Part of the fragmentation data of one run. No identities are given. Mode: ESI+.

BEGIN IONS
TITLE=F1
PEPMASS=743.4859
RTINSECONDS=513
87.0486 13
99.0843 27
103.0437 30
115.0787 15
117.0949 63
147.0689 15
157.1079 28
157.1251 22
172.0932 18
175.1361 62
186.1276 27
215.1492 14
233.1779 27
291.2171 14
313.2025 19
331.2123 17
361.1860 31
389.2526 34
419.2289 30
447.2960 41
477.2725 34
505.3334 29
535.3086 24
593.3551 31
651.3899 28
709.4432 21
714.4858 13
743.4881 999
END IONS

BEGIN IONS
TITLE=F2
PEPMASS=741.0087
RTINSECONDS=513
87.0491 153
99.0850 262
103.0422 267
108.0917 151
115.0796 191
117.0948 999
133.0914 156
157.1255 385
172.0947 148
175.1360 892
186.1273 179
205.1099 245
233.1765 452
291.2191 230
313.2034 247
331.2095 161
361.1841 191
389.2495 246
419.2213 190
447.2920 285
477.2703 268
505.3354 270
535.3116 296
593.3552 223
651.3934 293
709.4333 362
710.4387 196
737.4984 308
END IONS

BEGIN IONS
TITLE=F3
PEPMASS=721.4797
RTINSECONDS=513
99.0853 13
103.0432 25
115.0795 12
117.0942 61
157.1075 22
157.1243 19
161.0831 14
175.1360 39
179.1027 14
186.1260 27
219.1271 12
233.1771 26
313.1983 13
331.2115 13
371.2458 16
375.2015 26
389.2515 35
433.2403 29
447.2951 23
491.2845 24
505.3337 25
549.3295 31
563.3805 14
607.3653 23
621.4136 13
665.4058 30
692.4700 12
721.4738 999
END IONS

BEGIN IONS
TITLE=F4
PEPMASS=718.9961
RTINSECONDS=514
87.0486 228
99.0842 196
103.0427 359
108.0901 208
115.0807 369
117.0952 999
133.0906 203
157.1067 350
157.1257 437
161.0853 206
175.1358 788
186.1285 381
233.1761 422
291.2162 228
313.2006 191
331.2126 252
375.2013 199
389.2545 390
433.2449 243
447.2920 327
491.2849 402
505.3397 213
549.3274 369
563.3803 205
607.3654 292
608.3658 209
665.4082 406
715.4872 283
END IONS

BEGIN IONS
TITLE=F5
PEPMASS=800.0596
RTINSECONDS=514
99.0841 347
108.0903 165
115.0800 244
117.0954 999
133.0899 211
157.1067 433
157.1243 314
173.1034 231
175.1355 667
177.1172 326
186.1292 224
233.1787 479
291.2178 171
305.1553 170
313.1977 182
363.2004 178
389.2532 357
421.2379 199
447.2911 405
479.2810 292
505.3328 231
595.3657 328
653.4073 294
711.4524 305
712.4612 159
769.4905 401
796.5287 185
798.5087 290
END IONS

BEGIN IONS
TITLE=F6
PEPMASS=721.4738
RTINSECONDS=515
87.0466 12
99.0854 21
103.0420 28
115.0799 16
117.0948 76
133.0899 13
157.1064 34
161.0837 18
175.1364 59
179.1007 16
186.1278 28
233.1762 32
313.1993 26
331.2141 20
371.2386 13
375.1973 25
389.2488 35
433.2436 34
447.2958 35
491.2840 30
505.3398 20
549.3221 31
563.3760 13
607.3677 47
608.3688 17
621.4224 11
665.4103 34
721.4752 999
END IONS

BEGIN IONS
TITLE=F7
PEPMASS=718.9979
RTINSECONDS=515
99.0853 183
103.0428 354
108.0892 169
115.0786 248
117.0949 999
133.0915 129
157.1075 382
161.0848 311
175.1363 620
186.1285 337
233.1778 434
313.2034 210
331.2188 169
375.2003 314
389.2527 437
433.2429 291
447.2957 429
491.2847 380
505.3391 199
549.3301 218
563.3794 172
607.3679 311
621.4248 134
665.4116 300
666.4146 199
692.9839 140
715.4899 330
716.4656 147
END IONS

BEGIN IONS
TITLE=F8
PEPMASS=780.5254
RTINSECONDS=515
87.0497 19
99.0847 30
115.0785 24
117.0947 82
133.0890 22
151.0889 41
157.1073 54
157.1251 32
175.1362 58
186.1257 43
233.1801 36
291.2154 21
313.2020 22
319.1760 25
377.2162 22
389.2512 46
435.2617 19
447.2961 60
493.2975 30
505.3315 20
551.3436 37
563.3784 24
609.3839 29
667.4327 42
668.4343 19
725.4689 40
778.8665 50
780.5242 999
END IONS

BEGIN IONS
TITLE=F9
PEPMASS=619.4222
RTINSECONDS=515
87.0486 384
89.0650 176
99.0848 406
108.0893 366
115.0798 447
117.0956 999
133.0903 459
144.0812 219
157.1240 440
166.0945 260
175.1372 826
177.1172 200
233.1777 222
313.2001 256
331.2085 232
389.2522 712
433.2654 243
447.2890 411
481.2642 192
505.3317 350
506.3384 187
539.2968 202
563.3695 199
597.3523 416
607.3993 299
616.3971 274
617.3975 202
619.4308 361
END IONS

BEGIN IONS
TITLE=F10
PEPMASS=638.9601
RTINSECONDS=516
87.0491 103
99.0850 128
115.0790 165
117.0949 723
133.0899 101
157.1097 171
157.1231 167
175.1363 565
186.1270 197
233.1780 246
313.1989 234
331.2109 171
371.2423 138
389.2531 540
390.2549 116
447.2942 549
448.3009 127
505.3345 585
506.3402 261
563.3759 440
564.3832 112
621.4201 377
622.4191 106
635.4117 630
635.7466 999
636.0837 799
636.4167 371
636.7521 125
END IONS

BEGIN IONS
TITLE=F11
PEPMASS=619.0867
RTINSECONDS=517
87.0496 289
89.0649 286
99.0837 296
117.0952 999
133.0890 422
144.0797 327
157.1280 333
166.0934 263
175.1361 760
177.1160 292
233.1736 356
255.1571 208
313.1986 383
331.2107 401
339.1871 208
389.2520 892
397.2320 340
447.2917 466
448.2953 235
455.2743 283
481.2657 322
484.2939 309
505.3376 510
539.3069 370
542.3297 203
563.3777 292
571.3580 200
597.3472 512
END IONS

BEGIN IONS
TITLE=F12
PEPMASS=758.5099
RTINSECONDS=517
99.0853 21
115.0790 37
117.0954 101
131.0725 20
157.1081 57
175.1358 58
177.1166 35
186.1273 47
215.1479 23
233.1794 42
313.1979 29
331.2085 25
333.1890 33
389.2520 69
390.2569 21
391.2296 23
447.2948 61
449.2739 24
505.3345 47
507.3147 43
563.3770 27
565.3572 20
621.4221 20
623.3996 46
681.4411 37
739.4777 63
754.9857 20
758.5109 999
END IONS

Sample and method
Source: Mus musculus
Instrument: impact
This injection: extract: 50% methanol; infection phase: post; time: day 28 post-infection; health: Chagas disease (infected); treatment: Trypanosoma cruzi infection (CL+Luc); method: LC-MS C18 positive ESI, maXis Impact; latitude and longitude as deposited: 32.84 N, 117.26 W; material: feces
